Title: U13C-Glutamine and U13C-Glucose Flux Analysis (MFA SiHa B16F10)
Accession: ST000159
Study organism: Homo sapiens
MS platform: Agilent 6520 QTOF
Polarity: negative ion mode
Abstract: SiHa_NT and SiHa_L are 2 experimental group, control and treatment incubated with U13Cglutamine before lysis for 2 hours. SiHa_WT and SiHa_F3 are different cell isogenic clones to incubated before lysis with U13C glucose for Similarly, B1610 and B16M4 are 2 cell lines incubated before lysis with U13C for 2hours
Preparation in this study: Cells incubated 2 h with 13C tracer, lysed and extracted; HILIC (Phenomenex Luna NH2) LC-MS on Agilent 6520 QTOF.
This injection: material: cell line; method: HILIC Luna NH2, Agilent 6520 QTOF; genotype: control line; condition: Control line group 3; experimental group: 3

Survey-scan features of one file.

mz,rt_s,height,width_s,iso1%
285.047,1724,2.4e3,20,-
520.847,1725,1.1e3,72,-
763.178,1725,9.8e2,20,70
253.021,1726,2.2e3,24,-
768.553,1727,2.8e3,81,-
334.146,1728,1.1e3,35,-
659.199,1729,2.8e3,75,-
120.037,1729,1.4e3,26,-
293.176,1729,1.2e3,57,-
155.059,1729,1.1e3,10,-
150.936,1729,1.1e3,62,-
369.244,1729,1.0e3,20,-
769.556,1730,1.6e3,77,-
407.263,1730,1.1e3,52,-
228.205,1730,1.0e3,37,-
413.825,1731,1.3e3,7,-
254.906,1731,1.2e3,16,-
325.029,1731,1.2e3,22,-
514.947,1731,9.8e2,12,-
214.913,1732,1.8e3,42,-
439.113,1735,2.2e3,122,-
433.292,1736,1.2e3,9,-
199.170,1736,1.1e3,24,-
883.532,1736,1.1e3,32,83
714.542,1737,1.2e3,64,-
268.153,1738,1.1e3,17,-
209.069,1739,1.2e3,16,-
267.144,1740,1.9e3,7,-
880.023,1740,1.4e3,309,-
494.951,1740,1.3e3,29,-
325.023,1740,1.1e3,6,-
660.200,1742,1.6e3,80,-
473.290,1742,1.2e3,29,-
312.985,1743,1.5e3,33,-
719.219,1743,1.0e3,20,-
447.271,1744,1.3e3,26,-
432.263,1745,1.2e3,63,-
437.971,1745,9.8e2,40,-
835.537,1746,9.9e2,8,-
983.000,1747,1.8e3,119,-
413.858,1747,1.5e3,20,-
756.628,1747,1.1e3,25,-
747.547,1750,1.6e3,12,-
760.514,1750,1.3e3,34,-
330.985,1750,1.1e3,4,-
247.043,1751,2.1e3,9,-
267.148,1751,2.0e3,118,-
673.252,1751,1.3e3,40,-
325.030,1751,1.3e3,16,-
254.905,1751,1.2e3,30,-
434.971,1752,2.0e3,305,-
233.046,1752,1.7e3,56,-
259.920,1753,1.3e3,10,-
287.911,1753,1.1e3,84,-
433.295,1754,1.1e3,5,-
141.016,1754,9.8e2,15,-
196.906,1755,1.6e3,13,-
270.883,1755,1.4e3,35,-
835.534,1755,1.0e3,18,-
297.153,1756,1.0e3,29,-
864.560,1756,9.8e2,33,48
441.128,1757,1.6e3,18,-
330.989,1757,1.3e3,20,-
260.919,1757,1.2e3,84,-
155.059,1757,1.0e3,19,-
862.553,1758,1.1e3,22,-
233.045,1759,1.6e3,15,-
259.923,1760,1.6e3,7,-
325.027,1761,1.1e3,6,-
885.551,1762,3.2e3,26,55
861.549,1762,1.9e3,28,-
358.880,1763,1.1e3,92,-
176.929,1763,1.1e3,17,-
448.987,1764,1.0e3,82,-
519.848,1766,1.3e3,62,-
771.564,1766,1.2e3,38,-
514.943,1766,1.0e3,11,-
177.039,1767,2.0e3,48,-
846.617,1767,1.4e3,12,-
354.854,1767,1.3e3,72,-
367.245,1767,1.1e3,12,-
253.020,1768,2.5e3,188,-
291.098,1768,1.3e3,11,-
138.936,1768,1.2e3,78,-
202.054,1768,1.0e3,73,-
194.936,1769,3.0e3,16,-
533.812,1769,1.2e3,46,-
285.047,1770,2.3e3,95,-
887.562,1770,1.5e3,54,-
756.630,1771,1.3e3,82,-
196.909,1771,1.1e3,21,-
270.881,1772,1.2e3,37,-
494.954,1772,1.0e3,28,-
443.136,1772,1.0e3,26,-
465.147,1773,1.7e3,10,-
176.929,1773,1.3e3,18,-
700.520,1773,1.1e3,22,-
208.071,1774,2.5e3,181,-
773.535,1776,2.8e3,31,68
177.039,1777,2.1e3,24,-
311.905,1777,1.2e3,20,-
748.540,1777,1.1e3,37,-
195.032,1778,1.3e3,4,-
409.238,1780,1.4e3,8,-
753.564,1780,1.2e3,7,-
265.005,1780,1.2e3,79,-
747.546,1782,2.2e3,31,-
233.046,1784,1.7e3,39,-
330.995,1784,1.1e3,11,-
407.265,1784,1.0e3,46,-
996.497,1785,2.2e3,93,66
356.994,1786,2.9e3,383,-
413.868,1786,1.5e3,13,-
325.029,1786,1.3e3,23,-
291.099,1786,1.2e3,28,-
233.924,1787,2.9e3,86,-
806.992,1787,1.4e3,11,-
920.522,1787,1.2e3,75,-
196.995,1787,9.8e2,49,-
367.244,1788,1.2e3,16,-
254.907,1788,1.1e3,19,-
155.061,1788,1.0e3,73,-
259.920,1791,1.3e3,16,-
211.078,1792,2.4e3,91,-
193.055,1792,2.2e3,169,-
249.031,1792,1.5e3,11,-
439.877,1792,1.3e3,71,-
318.146,1792,1.3e3,4,-
747.559,1793,1.9e3,39,-
443.132,1793,1.1e3,36,-
214.913,1794,1.4e3,87,-
416.874,1794,1.3e3,38,-
1041.041,1795,1.1e3,254,-
325.024,1796,1.4e3,7,-
339.895,1796,1.1e3,19,-
441.871,1796,9.9e2,56,-
748.552,1796,9.9e2,34,-
863.562,1797,1.6e3,31,-
261.126,1797,1.0e3,33,-
209.068,1798,1.1e3,32,-
367.246,1799,1.1e3,9,-
500.844,1800,1.3e3,16,-
176.929,1802,1.4e3,18,-
794.310,1803,2.2e3,55,-
919.522,1803,1.8e3,90,-
192.904,1803,1.2e3,105,-
286.100,1804,1.2e3,69,-
795.312,1807,1.3e3,47,-
793.309,1808,3.1e3,65,-
325.029,1808,1.8e3,42,-
312.986,1808,1.2e3,88,-
829.284,1809,1.6e3,47,77
792.597,1809,9.8e2,26,61
266.151,1810,2.1e3,84,-
259.920,1810,1.2e3,57,-
263.098,1811,9.9e2,10,-
533.810,1811,9.8e2,37,-
247.045,1812,2.6e3,107,-
267.145,1813,1.0e3,23,-
193.056,1814,2.0e3,20,-
291.101,1815,1.2e3,26,-
789.548,1815,9.7e2,39,-
831.285,1816,1.3e3,45,-
294.891,1816,1.3e3,15,-
873.664,1816,1.3e3,41,-
254.905,1816,1.2e3,46,-
364.890,1816,1.1e3,62,-
500.840,1817,1.3e3,71,-
194.937,1818,3.0e3,14,-
272.102,1818,1.0e3,20,-
233.044,1819,1.8e3,14,-
820.585,1819,1.5e3,223,-
409.238,1820,1.0e3,5,-
494.949,1820,9.8e2,48,-
270.881,1823,1.3e3,84,-
209.068,1823,1.2e3,50,-
778.576,1824,1.0e3,124,-
788.544,1825,1.8e3,55,-
196.905,1825,1.0e3,23,-
409.244,1827,1.3e3,16,-
194.937,1828,2.7e3,6,-
871.674,1828,1.1e3,105,-
517.852,1828,1.1e3,56,-
443.130,1829,1.1e3,24,-
463.325,1830,1.0e3,5,-
334.144,1831,1.1e3,125,-
752.559,1833,3.1e3,133,-
249.032,1833,1.8e3,25,-
870.621,1833,1.4e3,84,-
792.596,1833,1.0e3,47,-
176.929,1834,1.1e3,30,-
406.161,1835,1.4e3,11,-
818.595,1835,1.1e3,91,59
845.622,1837,1.3e3,82,-
753.561,1838,1.7e3,149,-
844.606,1839,2.3e3,88,-
233.047,1839,2.0e3,44,-
357.995,1839,1.0e3,94,-
389.310,1840,1.5e3,43,-
873.660,1841,1.4e3,25,-
235.183,1841,1.3e3,8,-
177.040,1843,2.2e3,179,-
873.662,1843,1.3e3,110,-
249.030,1845,1.8e3,10,-
143.107,1845,1.1e3,23,-
325.032,1846,1.6e3,11,-
285.046,1847,2.3e3,210,-
150.935,1847,1.1e3,156,-
157.122,1850,1.5e3,14,-
367.243,1850,1.5e3,77,-
272.102,1851,1.2e3,17,-
173.076,1851,1.2e3,98,-
353.139,1851,1.0e3,36,-
186.973,1854,1.8e3,242,-
772.576,1854,1.2e3,94,46
192.903,1854,1.1e3,41,-
120.037,1855,1.7e3,105,-
234.923,1856,1.9e3,101,-
291.100,1856,1.2e3,31,-
463.323,1856,1.1e3,56,-
770.569,1859,3.2e3,171,-
249.030,1860,1.7e3,20,-
143.109,1860,1.2e3,19,-
138.937,1862,1.2e3,64,-
380.904,1862,1.1e3,94,-
212.079,1862,9.9e2,46,-
465.149,1863,1.4e3,13,-
822.585,1863,1.2e3,148,-
413.869,1863,1.1e3,5,-
727.534,1864,1.5e3,40,-
176.931,1865,1.2e3,14,-
284.267,1865,1.0e3,53,-
194.936,1867,2.9e3,56,-
771.573,1867,1.8e3,143,-
409.240,1867,1.3e3,43,-
294.890,1867,1.2e3,64,-
872.654,1868,1.1e3,30,-
439.877,1868,1.0e3,177,-
318.887,1869,1.9e3,89,-
967.999,1870,1.3e3,122,-
141.016,1870,1.2e3,77,-
415.871,1870,1.0e3,59,-
358.882,1871,1.0e3,25,-
210.927,1873,2.7e3,11,-
882.590,1875,1.6e3,71,-
872.640,1875,1.2e3,15,-
325.030,1877,2.0e3,21,-
176.927,1877,1.1e3,21,-
290.060,1877,1.0e3,32,-
174.061,1879,1.4e3,9,-
209.069,1880,1.1e3,19,-
820.580,1880,1.1e3,13,-
872.654,1880,9.8e2,18,-
442.132,1881,1.0e3,6,-
850.611,1882,1.8e3,107,-
249.033,1883,1.9e3,38,-
260.919,1883,9.8e2,83,-
293.890,1886,1.4e3,76,-
818.594,1886,1.1e3,50,-
214.913,1886,1.1e3,80,-
137.937,1886,1.0e3,50,-
786.600,1888,1.1e3,67,-
209.066,1888,1.0e3,34,-
235.180,1891,1.7e3,47,-
306.073,1897,1.3e3,11,-
882.591,1897,1.3e3,40,-
442.134,1897,1.2e3,51,-
874.628,1897,1.1e3,89,-
193.054,1900,2.5e3,106,-
270.882,1901,1.3e3,14,-
727.532,1902,1.5e3,58,-
312.986,1902,1.1e3,33,-
257.922,1903,1.3e3,15,-
334.143,1903,1.1e3,27,-
967.998,1904,1.2e3,59,-
209.069,1911,1.3e3,26,-
325.031,1912,1.8e3,51,-
150.938,1912,1.0e3,11,-
1041.041,1914,1.2e3,78,-
330.990,1914,1.0e3,14,-
259.920,1915,1.1e3,66,-
903.526,1915,1.0e3,47,-
249.028,1916,2.2e3,18,-
143.106,1916,1.2e3,48,-
443.130,1917,1.7e3,119,-
748.528,1917,1.1e3,45,-
902.524,1919,1.7e3,84,55
120.038,1920,1.5e3,46,-
194.936,1921,2.8e3,28,-
294.890,1921,1.1e3,16,-
358.879,1921,1.0e3,68,-
326.032,1923,2.5e3,5,-
465.153,1923,1.5e3,19,44
872.643,1923,1.2e3,134,-
727.526,1923,1.1e3,10,-
257.924,1924,1.4e3,91,-
330.992,1924,1.1e3,9,-
176.981,1926,1.2e3,58,-
873.667,1926,9.9e2,9,-
194.938,1928,2.8e3,6,-
233.046,1929,2.2e3,70,-
332.269,1929,1.2e3,125,-
291.099,1929,1.2e3,41,-
171.138,1929,1.1e3,74,-
195.033,1930,1.2e3,30,-
270.880,1931,1.3e3,32,-
600.512,1931,1.1e3,76,-
473.845,1933,1.5e3,98,-
209.934,1933,1.0e3,51,-
277.119,1933,9.8e2,26,-
903.523,1934,9.9e2,17,-
211.077,1935,2.6e3,69,-
465.158,1935,1.5e3,19,-
194.936,1937,2.8e3,77,-
193.054,1937,2.5e3,31,-
176.928,1937,1.2e3,47,-
443.130,1938,1.4e3,67,-
291.101,1938,1.0e3,7,-
370.865,1939,1.1e3,5,-
306.075,1940,1.4e3,30,-
173.076,1940,1.1e3,46,-
202.053,1942,1.2e3,23,-
143.107,1942,1.1e3,45,-
211.076,1943,1.9e3,7,-
233.047,1943,1.6e3,7,-
792.544,1943,1.1e3,58,-
138.937,1945,1.3e3,66,-
146.031,1945,1.3e3,8,-
192.903,1945,1.0e3,89,-
289.058,1946,2.9e3,94,-
264.008,1946,1.3e3,91,-
790.558,1946,1.0e3,59,-
195.033,1946,1.0e3,46,-
367.243,1948,1.4e3,143,-
254.907,1949,1.0e3,15,-
194.938,1951,2.8e3,16,-
358.878,1951,1.1e3,71,-
120.038,1952,1.7e3,11,-
257.923,1952,1.3e3,29,-
414.874,1953,2.2e3,102,-
334.145,1953,1.2e3,32,-
294.890,1954,1.1e3,53,-
758.571,1956,1.3e3,92,-
141.016,1956,1.2e3,63,-
318.148,1957,1.1e3,35,-
259.920,1958,1.2e3,47,-
291.097,1958,1.1e3,11,-
325.028,1961,1.8e3,17,31
818.584,1961,1.4e3,110,52
176.930,1963,1.3e3,39,-
249.031,1967,2.1e3,78,-
253.022,1967,1.8e3,46,-
293.889,1967,1.2e3,22,-
291.100,1968,1.0e3,34,-
312.984,1969,1.1e3,13,-
730.570,1971,2.0e3,149,-
234.922,1972,1.5e3,135,-
211.077,1973,2.1e3,74,-
235.180,1974,1.7e3,33,-
256.235,1975,1.1e3,23,-
177.040,1976,2.0e3,12,-
325.030,1977,1.8e3,29,-
997.013,1978,1.5e3,208,22
465.162,1978,1.5e3,18,-
254.907,1978,1.0e3,8,-
306.075,1979,1.4e3,104,-
409.239,1979,1.2e3,125,35
261.057,1981,1.2e3,51,-
214.913,1981,1.1e3,56,-
176.927,1982,1.3e3,26,-
312.986,1982,1.0e3,29,-
235.179,1983,1.2e3,5,-
254.905,1983,1.2e3,72,-
141.017,1985,1.1e3,24,-
270.881,1988,1.2e3,97,-
318.148,1988,1.1e3,61,-
289.058,1989,2.6e3,55,-
465.161,1989,1.5e3,16,-
141.014,1989,1.2e3,12,-
731.574,1991,1.0e3,103,-
442.134,1992,1.1e3,22,-
195.034,1992,9.9e2,29,-
318.887,1993,1.2e3,55,-
272.102,1993,1.1e3,26,-
754.574,1994,2.3e3,149,52
257.924,1996,1.4e3,81,-
397.867,1999,1.7e3,11,-
209.068,1999,1.3e3,54,-
443.136,1999,1.2e3,5,-
334.143,2000,1.2e3,75,-
249.032,2004,1.7e3,8,-
997.018,2004,1.3e3,11,-
235.181,2004,1.2e3,47,-
263.099,2004,1.0e3,7,-
398.862,2007,1.4e3,81,-
476.840,2008,1.1e3,60,-
465.162,2010,1.7e3,9,-
143.107,2010,1.1e3,27,-
289.058,2011,2.2e3,26,-
192.902,2013,9.8e2,15,-
